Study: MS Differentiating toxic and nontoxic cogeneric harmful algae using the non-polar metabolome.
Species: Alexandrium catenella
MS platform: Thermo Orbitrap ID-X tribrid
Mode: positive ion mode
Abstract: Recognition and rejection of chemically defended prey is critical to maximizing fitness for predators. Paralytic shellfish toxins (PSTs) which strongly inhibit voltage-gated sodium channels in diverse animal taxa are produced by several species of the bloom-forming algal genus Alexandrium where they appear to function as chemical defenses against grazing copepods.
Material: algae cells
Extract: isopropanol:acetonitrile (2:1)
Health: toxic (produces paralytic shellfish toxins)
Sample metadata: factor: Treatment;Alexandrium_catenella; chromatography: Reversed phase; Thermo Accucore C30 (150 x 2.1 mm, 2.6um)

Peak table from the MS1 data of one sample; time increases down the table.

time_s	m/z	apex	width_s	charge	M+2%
44	636.398	1.2e6	4	2	-
44	193.089	5.0e5	3	-	-
44	152.036	4.8e5	4	-	-
45	151.035	3.0e6	3	1	18
45	170.066	2.7e6	3	1	17
45	347.145	2.5e6	3	1	-
45	180.102	2.2e6	3	1	-
45	174.149	1.6e6	3	1	-
45	227.139	1.3e6	4	1	-
45	245.113	1.1e6	4	-	-
45	658.411	1.1e6	4	2	-
45	614.385	1.1e6	4	2	-
45	223.989	9.4e5	3	-	-
45	702.438	9.4e5	4	2	-
45	467.301	9.4e5	4	2	-
45	680.424	9.3e5	3	2	-
45	701.393	8.5e5	3	1	-
45	445.288	8.3e5	4	2	-
45	592.372	8.1e5	3	2	-
45	724.451	7.5e5	4	2	-
45	242.000	7.2e5	3	1	28
45	254.987	6.9e5	2	1	42
45	252.144	6.4e5	3	-	-
45	284.047	6.4e5	4	-	-
45	503.654	6.1e5	3	-	-
45	746.464	5.8e5	4	2	-
45	181.108	5.7e5	4	-	-
45	274.018	4.8e5	3	-	-
45	488.978	4.7e5	3	-	-
45	231.971	4.7e5	2	-	-
45	160.037	4.5e5	3	-	-
45	265.016	4.4e5	3	-	-
45	157.058	4.2e5	3	-	-
45	299.160	3.0e6	3	1	-
45	437.236	2.5e6	3	1	-
45	481.262	2.3e6	3	1	-
45	525.288	2.1e6	3	1	-
45	569.314	1.5e6	3	1	-
45	613.341	1.5e6	3	1	-
45	202.180	1.4e6	3	1	-
45	657.367	1.2e6	3	1	-
45	872.543	1.0e6	4	1	-
45	423.275	9.6e5	3	2	-
45	489.314	8.1e5	3	2	-
45	401.262	7.9e5	4	2	-
45	194.118	7.5e5	3	1	-
45	916.569	7.2e5	4	1	-
45	745.419	6.2e5	3	1	-
45	577.367	5.4e5	5	2	-
45	548.346	5.1e5	4	2	-
45	511.327	4.7e5	4	2	-
46	349.183	4.0e6	3	1	-
46	740.464	3.5e6	4	1	7
46	305.157	3.0e6	3	1	-
46	393.210	3.0e6	3	1	-
46	784.490	2.3e6	4	1	9
46	260.113	1.5e6	4	-	-
46	828.516	1.4e6	4	1	-
46	184.032	1.4e6	3	-	-
46	261.131	1.3e6	3	-	-
46	415.254	8.8e5	2	1	-
46	217.105	8.5e5	3	-	-
46	409.183	6.7e5	4	-	-
46	570.359	6.6e5	4	2	-
46	541.262	5.6e5	3	-	-
46	298.012	5.1e5	3	-	-
46	555.354	5.1e5	4	2	-
46	497.236	5.0e5	3	-	-
46	202.042	5.0e5	2	-	-
46	585.288	5.0e5	3	-	-
46	297.102	4.5e5	4	-	-
46	300.202	3.8e6	3	1	-
46	227.057	2.8e6	2	-	-
46	171.044	2.6e6	4	1	12
46	213.091	2.5e6	5	1	-
46	153.034	2.4e6	3	1	12
46	371.228	2.3e6	4	1	-
46	701.494	1.1e6	3	1	-
46	229.054	9.8e5	2	-	-
46	495.278	9.5e5	3	-	-
46	365.157	9.2e5	4	-	-
46	539.304	9.0e5	3	-	-
46	267.014	6.7e5	4	-	-
46	379.249	6.3e5	4	2	-
46	583.330	6.2e5	2	-	-
46	308.041	6.1e5	5	1	25
46	340.259	5.3e5	4	2	-
46	459.280	4.9e5	4	-	-
46	627.356	4.8e5	3	-	-
46	960.595	4.4e5	5	-	-
47	453.845	2.5e6	4	2	-
47	239.149	2.4e6	3	1	-
47	351.066	2.2e6	3	1	29
47	798.506	2.2e6	3	1	-
47	363.199	1.8e6	3	-	-
47	407.225	1.8e6	3	1	-
47	319.173	1.4e6	3	-	-
47	451.251	1.1e6	3	-	-
47	195.123	1.1e6	3	-	-
47	386.257	9.5e5	3	-	-
47	408.270	7.0e5	4	2	-
47	886.558	6.7e5	3	1	-
47	312.192	5.9e5	4	-	-
47	452.296	5.3e5	3	-	-
47	166.065	5.1e5	4	-	-
47	599.304	4.4e5	3	-	-
47	754.480	4.2e6	3	1	10
47	332.129	4.1e6	3	1	8
47	379.173	2.4e6	3	1	-
47	423.199	2.3e6	2	1	-
47	216.123	1.8e6	4	1	-
47	372.259	1.5e6	4	1	-
47	253.165	1.4e6	3	-	-
47	328.233	1.4e6	4	1	-
47	842.532	1.3e6	4	1	-
47	467.225	1.1e6	3	1	-
47	429.269	1.1e6	3	-	-
47	416.285	1.0e6	4	1	-
47	498.401	1.0e6	3	1	-
47	696.538	9.7e5	3	1	-
47	511.251	8.9e5	3	-	-
47	386.247	7.6e5	2	-	-
47	460.312	7.5e5	5	1	-
47	173.448	7.1e5	6	-	-
47	555.278	7.0e5	3	-	-
47	562.379	6.9e5	3	-	-
47	279.170	6.8e5	3	-	-
47	335.147	6.8e5	2	-	-
47	284.207	6.0e5	3	-	-
47	905.680	5.7e5	5	1	-
47	606.370	4.3e5	6	-	-
47	562.343	4.2e5	5	-	-
47	430.265	4.2e5	3	-	-
48	386.275	4.1e6	3	1	-
48	430.301	2.5e6	3	1	-
48	342.249	2.3e6	3	1	-
48	724.570	2.0e6	3	1	-
48	474.327	1.4e6	3	1	-
48	518.354	9.1e5	3	1	-
48	242.139	7.5e5	3	-	-
48	270.191	6.9e5	3	-	-
48	298.222	6.2e5	3	-	-
48	504.338	5.8e5	5	-	-
48	548.364	4.3e5	5	1	-
48	400.254	4.3e5	3	-	-
48	734.454	4.6e5	2	-	-
48	173.449	4.4e5	8	-	-
50	302.196	5.1e5	4	-	-
50	388.197	4.4e5	4	-	-
51	344.207	9.4e5	4	1	-
51	346.222	7.4e5	4	1	-
51	251.185	5.8e5	4	-	-
51	372.165	5.4e5	3	-	-
51	352.233	5.3e5	4	-	-
51	340.139	5.1e5	4	1	-
51	376.269	5.0e5	4	1	24
51	316.212	4.3e5	5	-	-
52	417.223	1.0e6	4	1	-
52	392.264	6.4e5	5	1	-
52	404.264	5.9e5	7	1	-
52	360.238	5.4e5	6	1	-
52	390.249	4.7e5	6	1	-
52	334.222	4.7e5	4	-	-
52	378.212	4.3e5	3	-	-
52	239.128	4.2e5	4	-	-
52	309.227	9.0e5	4	1	-
52	374.254	6.5e5	5	1	-
52	402.249	4.3e5	7	-	-
52	448.290	4.3e5	7	1	-
53	388.269	5.5e5	11	-	-
55	345.272	1.2e6	3	1	-
55	396.238	6.4e5	4	1	-
55	330.227	4.9e5	7	-	-
55	384.296	4.7e5	3	1	-
55	343.259	4.5e5	3	-	-
55	257.128	5.4e5	3	-	-
55	376.233	5.3e5	7	1	14
56	432.259	4.5e5	4	1	-
56	550.387	4.4e5	4	2	-
56	506.361	6.8e5	4	2	-
56	528.374	6.0e5	4	2	-
56	432.296	5.1e5	10	1	-
57	862.610	1.9e6	4	1	12
57	906.636	1.4e6	4	1	15
57	950.662	9.3e5	4	1	18
57	484.348	7.0e5	4	2	-
57	451.165	6.7e5	6	1	-
57	462.335	5.6e5	4	2	-
57	774.558	2.4e6	4	1	10
57	818.584	2.4e6	4	1	10
57	730.531	1.9e6	4	1	9
57	686.505	1.2e6	4	1	8
57	442.337	5.1e5	3	-	-
58	642.479	7.0e5	4	1	-
58	619.479	6.4e5	4	1	-
59	588.374	2.1e6	3	1	6
59	228.196	5.2e5	4	1	-
60	343.188	3.6e6	3	1	-
60	388.246	6.0e5	3	1	-
61	430.293	6.2e5	3	1	-
61	500.379	4.4e5	4	1	-
63	594.364	6.5e5	9	1	-
65	393.286	3.8e6	3	1	3
65	421.317	3.5e6	3	1	2
65	376.259	2.4e6	3	1	-
65	271.144	4.4e5	3	1	-
66	269.295	6.1e5	3	1	-
66	682.395	5.3e5	5	1	10
66	710.426	5.0e5	3	1	11
68	502.316	4.3e6	3	1	11
68	516.332	1.5e6	4	1	7
68	442.259	9.0e5	4	1	-
68	702.494	7.8e5	3	1	-
68	488.301	6.4e5	4	1	-
69	503.312	1.8e6	4	1	5
69	437.193	1.3e6	4	1	-
69	459.249	9.2e5	4	-	-
69	486.266	7.6e5	4	1	-
69	397.201	6.7e5	4	1	-
70	358.295	4.2e5	4	1	-
70	244.264	4.9e5	3	1	-
71	662.463	5.4e5	4	1	-
71	354.984	5.3e5	4	-	-
71	432.251	2.9e6	4	1	2
71	387.193	1.3e6	3	1	-
71	474.298	6.3e5	4	1	-
71	488.314	5.3e5	3	1	-
72	802.589	5.1e5	6	1	17
72	332.316	4.9e5	4	1	-
72	578.369	6.3e5	16	-	-
72	846.615	5.5e5	6	1	13
72	890.641	4.8e5	5	1	-
73	758.563	5.1e5	6	1	-
74	695.325	1.5e6	3	1	7
74	718.401	6.6e5	4	1	-
74	958.552	6.5e5	4	1	23
75	508.327	3.9e6	4	1	5
75	1069.716	5.4e5	4	1	35
75	244.264	4.7e5	3	-	-
75	696.411	5.0e5	5	1	9
76	724.442	1.0e6	6	1	10
76	437.193	8.2e5	7	1	-
76	361.342	8.3e5	4	1	-
76	316.285	5.2e5	4	1	-
76	298.274	4.7e5	3	1	-
76	271.144	4.4e5	4	1	-
78	372.274	7.6e5	8	1	-
78	358.259	7.2e5	3	1	-
79	492.353	1.3e6	3	1	-
79	460.327	4.8e5	4	1	-
80	697.341	2.6e6	3	1	7
80	720.417	1.0e6	3	1	-
80	304.285	7.4e5	4	1	-
80	304.140	4.5e5	3	1	-
80	304.300	1.0e6	3	1	-
80	510.343	9.4e5	3	1	-
81	958.552	9.2e5	4	1	19
85	297.326	5.5e5	3	1	-
85	514.350	5.3e5	3	1	-
86	1043.555	2.9e6	3	1	19
86	493.280	1.4e6	4	1	6
86	458.288	1.2e6	3	1	-
86	500.335	7.0e5	3	1	-
86	536.358	5.7e5	3	1	-
86	1038.600	5.6e5	3	1	27
86	331.227	5.3e5	3	1	-
86	239.179	4.7e5	3	1	-
86	555.328	4.4e5	3	1	-
86	257.190	1.4e6	3	1	-
86	511.290	1.3e6	3	1	-
87	1053.722	1.1e6	3	1	23
87	629.347	4.2e5	5	1	-
87	692.416	1.8e6	4	1	11
87	664.385	6.4e5	4	1	-
87	637.229	6.2e5	4	1	-
89	525.344	5.5e5	3	1	-
90	718.401	4.5e6	3	1	9
90	506.369	1.2e6	3	1	-
90	723.356	5.8e5	4	1	8
91	536.358	2.8e6	4	1	5
92	388.212	2.1e6	3	1	-
92	535.288	1.9e6	3	1	3
92	558.364	1.4e6	3	1	5
92	351.253	1.2e6	3	1	-
92	752.473	4.4e5	4	1	-
93	512.358	1.0e6	3	1	-
93	267.172	1.6e6	3	1	-
93	303.196	4.6e5	3	1	-
93	354.277	4.4e5	4	1	-
94	646.326	1.1e6	3	1	-
94	923.678	1.1e6	3	1	22
94	945.659	6.5e5	2	1	-
94	562.359	4.6e5	3	-	-
95	476.358	1.7e6	4	1	-
96	332.331	7.5e5	3	1	-
97	316.321	3.1e6	3	1	-
97	692.416	1.1e6	4	1	11
97	584.356	1.1e6	3	1	-
98	1053.722	1.5e6	4	1	23
98	428.337	2.5e6	3	1	-
98	708.411	1.7e6	2	1	10
98	442.353	1.5e6	3	1	-
98	309.206	1.4e6	3	1	-
98	341.232	9.3e5	3	1	-
98	337.237	8.8e5	3	1	-
98	277.180	6.5e5	3	1	-
98	363.214	4.7e5	4	1	-
99	680.379	9.5e5	4	-	-
99	472.340	6.8e5	3	1	-
99	796.542	1.0e6	3	1	9
99	840.568	5.9e5	3	1	13
99	299.162	5.0e5	3	1	-
99	443.288	4.5e5	3	-	-
100	421.233	1.6e6	3	1	-
100	752.516	1.3e6	3	1	6
101	279.159	4.5e6	3	1	-
101	301.141	1.7e6	2	1	-
101	708.489	1.5e6	3	1	11
101	205.086	1.4e6	3	1	-
101	354.984	7.2e5	3	-	-
101	324.217	6.6e5	2	1	-
101	664.463	1.6e6	4	1	9
101	704.516	5.6e5	4	1	-
102	620.437	1.7e6	4	1	-
102	660.489	9.7e5	3	1	-
102	576.374	5.0e5	3	1	-
102	616.463	2.0e6	3	1	-
102	576.410	1.7e6	3	1	-
102	568.339	8.2e5	3	1	-
103	1123.740	4.1e6	2	1	24
103	572.437	4.0e6	3	1	-
103	332.331	2.7e6	3	1	-
103	1145.722	2.2e6	2	1	27
103	532.384	1.2e6	3	1	-
103	652.343	4.3e5	4	-	-
103	488.358	1.3e6	4	1	-
103	377.269	8.4e5	4	1	-
103	489.340	6.6e5	3	1	-
103	533.366	4.3e5	3	-	-
104	561.304	1.1e6	3	-	-
104	445.314	8.8e5	3	1	-
104	1122.670	7.7e5	2	1	23
104	423.331	6.4e5	2	1	-
104	584.379	6.1e5	4	1	-
104	649.229	5.0e5	4	1	-
104	681.383	4.9e5	7	-	-
104	173.449	4.6e5	5	-	-
105	379.305	3.9e6	3	1	-
105	468.389	3.0e6	3	1	-
105	401.287	2.2e6	3	1	-
105	444.332	9.0e5	4	1	-
105	466.410	6.8e5	3	1	-
105	512.416	6.5e5	4	1	-
105	560.380	5.9e5	5	-	-
105	598.395	5.3e5	4	1	-
106	291.253	4.0e6	3	1	-
106	308.280	1.6e6	3	1	-
106	713.282	1.4e6	3	1	-
106	422.384	1.1e6	3	1	-
106	357.261	1.1e6	3	1	-
106	336.311	4.2e6	3	1	-
106	313.235	4.9e5	3	-	-
107	692.416	2.9e6	7	1	11
108	708.411	1.9e6	6	1	-
108	664.384	1.3e6	11	1	-
108	680.379	1.0e6	8	-	-
108	568.387	5.7e5	3	2	-
108	476.358	4.9e5	3	1	-
108	590.400	4.3e5	4	2	-
109	544.363	1.4e6	3	1	-
109	612.411	2.0e6	4	1	7
109	524.361	7.4e5	3	2	-
109	1030.688	5.1e5	3	1	19
109	546.374	4.8e5	3	2	-
109	298.274	4.6e5	8	-	-
110	702.500	6.5e5	3	1	-
110	326.378	4.5e5	3	-	-
111	564.390	1.2e6	3	1	-
111	942.636	8.8e5	4	1	21
111	502.348	7.0e5	3	2	-
111	986.662	6.4e5	4	1	16
111	480.335	6.2e5	3	2	-
111	448.291	3.9e6	3	1	-
111	614.447	2.5e6	3	1	5
111	898.610	1.6e6	4	1	12
111	520.384	1.5e6	3	1	-
111	658.474	1.2e6	3	1	-
111	403.233	9.9e5	3	1	-
111	284.331	9.1e5	3	1	-
111	425.215	8.1e5	3	1	-
111	679.276	6.4e5	3	1	-
111	490.338	6.4e5	3	1	-
112	854.584	2.2e6	4	1	16
112	343.332	5.1e5	6	1	-
112	574.326	4.8e5	4	1	-
112	570.421	3.2e6	3	1	5
112	810.558	2.4e6	4	1	14
113	766.531	3.2e6	4	1	8
113	526.395	2.8e6	3	1	3
113	554.426	4.6e5	3	1	-
